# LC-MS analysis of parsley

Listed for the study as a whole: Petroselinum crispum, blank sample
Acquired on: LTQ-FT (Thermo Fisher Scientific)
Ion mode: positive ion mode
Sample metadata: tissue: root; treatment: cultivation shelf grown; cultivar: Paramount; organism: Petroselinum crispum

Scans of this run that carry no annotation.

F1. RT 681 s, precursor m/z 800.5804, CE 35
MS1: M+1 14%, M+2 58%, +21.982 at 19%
630.4781 / 79, 632.7300 / 115, 682.7255 / 94, 714.4661 / 133, 716.5190 / 1000, 744.6646 / 74, 753.7086 / 65, 754.6190 / 163, 758.7308 / 167, 777.4080 / 148

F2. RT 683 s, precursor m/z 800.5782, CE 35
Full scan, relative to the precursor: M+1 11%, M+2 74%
632.2809 / 128, 632.9489 / 134, 714.4691 / 165, 716.5273 / 1000, 744.6116 / 68, 754.0105 / 117, 754.6400 / 245, 758.0685 / 105, 758.8354 / 113, 791.7503 / 59

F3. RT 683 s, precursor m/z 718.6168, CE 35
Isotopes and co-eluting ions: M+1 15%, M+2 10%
475.0114 / 107, 550.6675 / 79, 588.4379 / 142, 634.1296 / 315, 634.8018 / 651, 653.6660 / 98, 671.7910 / 185, 672.6564 / 1000, 700.1240 / 95, 700.8099 / 306

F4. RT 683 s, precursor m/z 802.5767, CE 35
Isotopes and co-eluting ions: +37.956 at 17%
546.6190 / 62, 549.4678 / 48, 632.8677 / 55, 716.5043 / 157, 718.1001 / 821, 718.7874 / 1000, 746.6009 / 101, 756.5915 / 234, 760.7903 / 191, 784.6916 / 173

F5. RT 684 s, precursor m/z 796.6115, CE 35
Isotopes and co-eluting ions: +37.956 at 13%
458.6650 / 82, 460.3636 / 77, 542.8245 / 230, 544.6057 / 570, 626.2520 / 172, 628.4391 / 344, 710.6330 / 90, 711.8715 / 192, 712.6208 / 1000, 750.5014 / 98

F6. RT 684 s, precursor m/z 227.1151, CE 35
167.9473 / 1000

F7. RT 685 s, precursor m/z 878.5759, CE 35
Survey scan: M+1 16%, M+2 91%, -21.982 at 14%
542.5399 / 500, 626.4690 / 140, 709.8436 / 136, 710.6030 / 282, 740.6143 / 63, 792.5654 / 63, 793.5928 / 153, 794.2532 / 1000, 795.0475 / 234, 836.7112 / 148

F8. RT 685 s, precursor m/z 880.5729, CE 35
291.9294 / 70, 544.7128 / 141, 711.7704 / 114, 712.4661 / 220, 743.7231 / 72, 794.8535 / 79, 795.8010 / 552, 796.7404 / 1000, 834.6385 / 786, 838.2812 / 179

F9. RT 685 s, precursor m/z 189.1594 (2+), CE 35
59.9573 / 199, 83.9660 / 73, 130.0032 / 1000

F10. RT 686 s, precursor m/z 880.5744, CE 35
712.2053 / 200, 744.7394 / 94, 754.2098 / 290, 756.9506 / 118, 765.7117 / 233, 793.8272 / 128, 795.9286 / 878, 796.6423 / 848, 834.5150 / 1000, 838.6737 / 761

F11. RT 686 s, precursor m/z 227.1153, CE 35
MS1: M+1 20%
167.9680 / 1000, 210.1274 / 127

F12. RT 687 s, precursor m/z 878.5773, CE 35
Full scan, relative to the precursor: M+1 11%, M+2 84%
542.7257 / 196, 572.5769 / 326, 626.6841 / 177, 708.8917 / 138, 779.9440 / 162, 792.7673 / 369, 794.3287 / 1000, 795.0211 / 394, 836.4032 / 583, 847.3416 / 179

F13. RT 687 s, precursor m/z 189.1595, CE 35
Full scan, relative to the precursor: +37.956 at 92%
59.9809 / 219, 84.0696 / 83, 129.9986 / 1000

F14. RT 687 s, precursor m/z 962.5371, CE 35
676.6616 / 247, 759.0329 / 149, 818.7788 / 245, 856.3624 / 158, 877.9385 / 1000, 896.9905 / 269, 914.6746 / 257, 915.5118 / 151, 916.4937 / 341, 919.4926 / 301

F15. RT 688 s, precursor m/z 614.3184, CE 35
382.7123 / 40, 445.9719 / 56, 470.7775 / 37, 529.8823 / 1000, 530.8294 / 155, 541.0103 / 39, 558.8937 / 143, 567.8195 / 104, 576.4215 / 42, 597.1000 / 64

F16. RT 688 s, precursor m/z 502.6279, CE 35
331.8830 / 67, 333.0504 / 84, 359.9267 / 58, 370.8900 / 75, 416.7913 / 85, 418.0990 / 437, 418.8209 / 1000, 463.8896 / 72, 484.2251 / 63, 485.0750 / 172

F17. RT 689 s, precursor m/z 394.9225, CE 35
181.9758 / 192, 227.0551 / 57, 250.9901 / 1000, 252.1255 / 93, 311.0888 / 164, 377.1534 / 174

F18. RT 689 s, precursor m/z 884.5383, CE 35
672.1359 / 215, 691.1418 / 203, 778.7826 / 168, 787.7733 / 381, 799.6578 / 1000, 800.3726 / 389, 812.8052 / 397, 823.7718 / 263, 837.8297 / 228, 861.6590 / 229

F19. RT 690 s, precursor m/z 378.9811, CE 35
209.0066 / 1000

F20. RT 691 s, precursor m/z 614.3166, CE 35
402.0529 / 422, 421.9607 / 342, 443.8702 / 858, 509.1246 / 396, 529.7112 / 1000, 542.5321 / 478, 553.1252 / 331, 558.8196 / 341, 595.8218 / 677, 596.8486 / 407

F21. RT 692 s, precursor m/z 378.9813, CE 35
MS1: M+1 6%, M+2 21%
208.9499 / 1000

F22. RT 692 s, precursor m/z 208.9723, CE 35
190.9736 / 587, 191.9690 / 1000

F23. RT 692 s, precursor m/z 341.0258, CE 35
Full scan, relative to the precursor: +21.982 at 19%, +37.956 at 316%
208.9480 / 836, 212.8586 / 452, 227.1981 / 50, 241.0424 / 132, 281.9869 / 98, 285.0455 / 59, 310.9589 / 65, 322.0677 / 187, 323.0634 / 636, 324.0983 / 1000

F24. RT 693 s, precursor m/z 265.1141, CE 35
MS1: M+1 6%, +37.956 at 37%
122.0099 / 1000, 133.0821 / 261, 143.9819 / 487, 156.0176 / 54

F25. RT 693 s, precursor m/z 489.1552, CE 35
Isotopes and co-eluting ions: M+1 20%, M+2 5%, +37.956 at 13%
205.0254 / 128, 268.1496 / 117, 312.0602 / 1000, 313.0479 / 496, 356.9245 / 903, 358.1528 / 333, 374.0819 / 86, 391.0762 / 359, 471.1281 / 750, 472.3432 / 208

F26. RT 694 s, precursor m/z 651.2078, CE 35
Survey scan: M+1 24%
292.3419 / 157, 303.0543 / 182, 320.8745 / 739, 324.8890 / 202, 338.8633 / 570, 476.0508 / 124, 518.9120 / 1000, 545.8979 / 140, 552.6845 / 135, 633.8806 / 173

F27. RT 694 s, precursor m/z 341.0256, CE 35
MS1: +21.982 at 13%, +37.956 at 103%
187.0694 / 58, 208.9570 / 1000, 213.0195 / 157, 226.9146 / 69, 240.9837 / 113, 284.9949 / 153, 296.9847 / 51, 322.2843 / 153, 323.1365 / 322, 324.1270 / 301

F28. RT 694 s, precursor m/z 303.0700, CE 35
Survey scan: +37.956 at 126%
171.0607 / 235, 186.0392 / 91, 241.0873 / 67, 242.0948 / 156, 244.1375 / 67, 257.9634 / 91, 259.1474 / 74, 284.2917 / 77, 285.0966 / 369, 286.1494 / 1000

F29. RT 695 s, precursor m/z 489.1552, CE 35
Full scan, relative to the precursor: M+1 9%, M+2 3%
268.0544 / 56, 312.0195 / 1000, 312.9562 / 337, 357.0526 / 726, 357.9973 / 159, 374.1879 / 107, 391.0139 / 120, 470.2184 / 56, 471.1866 / 362, 472.1288 / 157

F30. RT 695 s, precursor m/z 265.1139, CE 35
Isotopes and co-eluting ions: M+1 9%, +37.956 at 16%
121.9948 / 1000, 133.0348 / 265, 143.9824 / 576, 155.9869 / 66

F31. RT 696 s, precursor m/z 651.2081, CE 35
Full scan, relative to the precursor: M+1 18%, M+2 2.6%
285.0550 / 72, 303.1010 / 52, 321.0546 / 1000, 324.8640 / 401, 338.7919 / 517, 482.9779 / 57, 500.4698 / 100, 501.1644 / 56, 517.9649 / 290, 519.0261 / 381

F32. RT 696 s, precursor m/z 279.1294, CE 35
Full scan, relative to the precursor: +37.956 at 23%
98.8878 / 69, 147.0080 / 816, 166.9941 / 74, 204.9148 / 61, 215.1952 / 61, 233.1023 / 111, 236.2336 / 65, 259.2671 / 86, 260.1730 / 210, 261.1561 / 1000

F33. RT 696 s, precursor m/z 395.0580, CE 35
222.9718 / 62, 233.0695 / 56, 247.9537 / 203, 248.9621 / 38, 266.0988 / 167, 377.0768 / 1000

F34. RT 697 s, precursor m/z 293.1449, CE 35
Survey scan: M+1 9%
130.0574 / 52, 146.9808 / 1000, 263.0560 / 33, 275.1237 / 70

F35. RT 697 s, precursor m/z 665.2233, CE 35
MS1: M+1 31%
405.1373 / 483, 448.7552 / 393, 466.8228 / 907, 519.0386 / 1000, 533.2086 / 413, 567.3123 / 463, 591.3616 / 479, 647.3116 / 630

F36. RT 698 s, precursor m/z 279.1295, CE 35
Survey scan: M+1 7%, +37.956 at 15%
147.0363 / 820, 150.1045 / 134, 172.9994 / 83, 195.2173 / 64, 201.0851 / 76, 204.9843 / 103, 215.1768 / 122, 233.0852 / 62, 235.2351 / 85, 261.2589 / 1000

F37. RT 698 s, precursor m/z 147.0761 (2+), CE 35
129.9368 / 1000

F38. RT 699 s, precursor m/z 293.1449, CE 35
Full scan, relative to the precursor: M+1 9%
130.0353 / 70, 146.9811 / 1000, 275.2448 / 33

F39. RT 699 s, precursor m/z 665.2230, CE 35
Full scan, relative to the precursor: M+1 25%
311.3795 / 1000, 373.2841 / 292, 443.3895 / 552, 483.6584 / 297, 518.2330 / 210, 519.4501 / 724, 533.2538 / 884, 543.1565 / 319, 556.8196 / 435, 591.2791 / 446

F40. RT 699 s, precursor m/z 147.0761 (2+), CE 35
129.9699 / 1000

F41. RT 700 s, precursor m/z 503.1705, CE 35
147.1378 / 407, 298.2708 / 730, 459.1848 / 591, 485.4571 / 1000

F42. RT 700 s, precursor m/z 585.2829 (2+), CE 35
200.7956 / 157, 231.1685 / 507, 244.1301 / 157, 423.5444 / 369, 438.2479 / 778, 487.4397 / 530, 513.1249 / 356, 542.3803 / 566, 568.1127 / 1000

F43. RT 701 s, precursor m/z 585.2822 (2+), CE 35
279.4136 / 1000

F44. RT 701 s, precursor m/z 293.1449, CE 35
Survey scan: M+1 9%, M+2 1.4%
131.9856 / 290, 147.0345 / 1000, 148.0528 / 456, 214.9928 / 38, 235.0449 / 91, 248.1069 / 93, 249.9995 / 34, 258.2073 / 86, 275.1511 / 445, 276.2166 / 189

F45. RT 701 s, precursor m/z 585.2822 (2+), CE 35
374.6756 / 1000, 525.1632 / 377, 539.0240 / 921, 557.7854 / 764

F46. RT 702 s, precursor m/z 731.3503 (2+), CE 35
595.1952 / 73, 1115.9434 / 382, 1241.2783 / 270, 1292.1610 / 1000

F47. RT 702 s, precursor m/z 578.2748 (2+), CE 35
324.5146 / 580, 431.9265 / 674, 452.5880 / 1000, 548.7846 / 574, 561.8586 / 607, 608.7753 / 738

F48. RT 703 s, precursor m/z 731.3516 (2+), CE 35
595.1060 / 1000, 658.8495 / 267, 1055.3445 / 989, 1099.2048 / 163

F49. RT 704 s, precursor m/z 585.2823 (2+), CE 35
514.2271 / 1000

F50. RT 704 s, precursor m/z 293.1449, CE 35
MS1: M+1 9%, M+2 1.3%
130.0519 / 84, 131.0124 / 42, 147.0072 / 1000, 148.0016 / 463, 234.9008 / 35, 275.0471 / 73, 276.0953 / 107

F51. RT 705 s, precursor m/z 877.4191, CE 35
740.9167 / 1000, 831.6378 / 699

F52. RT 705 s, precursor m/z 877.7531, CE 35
817.8537 / 1000

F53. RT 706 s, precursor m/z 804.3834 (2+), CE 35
803.8784 / 1000

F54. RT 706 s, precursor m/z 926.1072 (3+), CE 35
878.4202 / 1000

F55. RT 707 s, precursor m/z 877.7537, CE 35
664.8727 / 787, 832.3301 / 1000

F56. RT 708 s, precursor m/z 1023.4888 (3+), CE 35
891.4915 / 1000

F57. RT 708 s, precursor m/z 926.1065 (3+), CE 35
375.0669 / 494, 867.6828 / 1000, 880.2227 / 695

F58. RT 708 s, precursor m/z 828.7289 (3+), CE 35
829.2868 / 1000

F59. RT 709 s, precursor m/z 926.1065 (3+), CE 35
682.0605 / 1000

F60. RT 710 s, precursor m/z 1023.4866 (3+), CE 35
779.0771 / 364, 891.1299 / 1000
